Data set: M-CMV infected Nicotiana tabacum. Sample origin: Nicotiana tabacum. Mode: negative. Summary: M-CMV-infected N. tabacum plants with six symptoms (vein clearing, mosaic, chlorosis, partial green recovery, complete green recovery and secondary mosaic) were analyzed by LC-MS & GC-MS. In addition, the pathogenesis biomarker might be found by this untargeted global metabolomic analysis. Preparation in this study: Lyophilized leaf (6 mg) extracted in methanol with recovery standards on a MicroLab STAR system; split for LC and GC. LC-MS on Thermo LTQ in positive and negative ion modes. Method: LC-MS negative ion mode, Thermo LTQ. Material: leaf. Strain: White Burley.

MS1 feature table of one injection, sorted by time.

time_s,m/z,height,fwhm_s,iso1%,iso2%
357,889.2,2.1e3,3,-,-
357,545.7,2.0e3,3,-,-
357,931.4,1.9e3,3,-,-
357,596.6,1.8e3,14,-,-
357,781.6,1.6e3,7,-,-
357,538.6,1.4e3,7,-,-
358,316.6,2.0e3,8,-,-
358,670.8,1.9e3,3,-,-
358,943.9,1.4e3,5,-,-
358,189.2,1.3e3,10,-,-
358,98.0,1.3e3,10,-,-
358,497.6,7.6e2,6,-,-
358,725.8,2.8e3,11,-,-
358,491.2,2.3e3,2,-,-
358,90.1,2.2e3,7,-,-
358,804.8,2.0e3,8,-,-
358,585.5,1.8e3,3,-,-
358,88.0,1.7e3,2,-,-
358,729.0,1.6e3,3,-,-
358,656.7,1.6e3,9,-,-
358,865.7,1.3e3,5,-,-
358,896.1,1.3e3,6,-,-
358,174.1,1.2e3,23,-,-
358,891.9,1.2e3,9,-,-
358,984.1,9.4e2,5,-,-
359,527.6,3.2e3,2,-,-
359,697.6,3.0e3,6,-,-
359,553.6,2.2e3,6,-,-
359,956.6,2.2e3,6,-,-
359,438.5,2.1e3,6,-,-
359,563.7,1.8e3,22,-,-
359,181.1,1.7e3,8,-,-
359,629.3,1.7e3,5,-,-
359,901.7,1.5e3,5,-,-
359,507.3,1.3e3,5,-,-
359,439.5,1.3e3,10,-,-
359,854.3,1.2e3,7,-,-
359,335.5,1.1e3,14,-,-
359,374.5,3.5e3,8,-,-
359,187.2,3.0e3,11,-,-
359,788.7,2.5e3,7,-,-
359,879.4,2.4e3,3,-,-
359,867.7,2.1e3,11,-,-
359,388.5,1.2e3,3,-,-
359,537.6,3.6e3,14,-,-
359,752.5,3.5e3,3,67,-
359,575.5,3.3e3,7,55,-
359,811.6,1.8e3,5,-,-
359,919.6,1.8e3,8,-,-
359,827.0,1.3e3,7,-,-
359,633.5,1.1e3,3,-,-
360,817.0,2.7e3,4,-,-
360,424.6,2.3e3,6,-,-
360,487.3,1.9e3,7,-,-
360,740.8,1.2e3,6,-,-
360,783.6,1.2e3,5,-,-
360,352.5,3.4e3,2,-,-
360,935.4,2.1e3,4,-,-
360,577.7,1.3e3,6,-,-
360,535.5,1.2e3,5,-,-
360,265.3,1.0e3,5,-,-
360,392.8,1.0e3,3,-,-
361,772.9,4.1e3,4,-,-
361,659.1,2.5e3,7,-,-
361,395.9,1.9e3,3,-,-
361,830.2,1.7e3,3,-,-
361,812.6,1.2e3,6,-,-
361,120.1,1.1e3,4,-,-
361,726.8,1.1e3,5,-,-
361,899.0,9.2e2,4,-,-
361,207.2,9.1e2,4,-,-
361,918.5,3.6e3,17,-,-
361,144.2,2.7e3,8,-,-
361,225.2,1.7e3,15,-,-
361,521.5,1.6e3,4,-,-
361,957.3,1.2e3,12,-,-
361,303.4,9.8e2,5,-,-
362,371.4,2.7e3,4,-,-
362,476.6,2.7e3,11,-,-
362,394.3,2.6e3,4,-,-
362,671.8,2.4e3,2,-,-
362,642.9,2.0e3,5,-,-
362,434.5,1.7e3,4,-,-
362,541.7,1.2e3,3,-,-
362,687.7,1.2e3,6,-,-
362,508.0,1.1e3,4,-,-
362,139.1,1.1e3,15,-,-
362,525.4,4.8e2,2,-,-
362,326.5,3.2e3,3,-,-
362,395.1,3.1e3,4,-,-
362,595.4,2.9e3,7,-,-
362,669.8,1.4e3,3,-,-
362,649.7,1.4e3,7,-,-
362,494.6,1.1e3,7,-,-
362,856.7,1.1e3,5,-,-
362,946.6,9.5e2,4,-,-
363,567.6,3.5e3,3,34,-
363,764.8,2.6e3,15,-,-
363,641.6,1.9e3,2,-,-
363,708.8,1.8e3,11,-,-
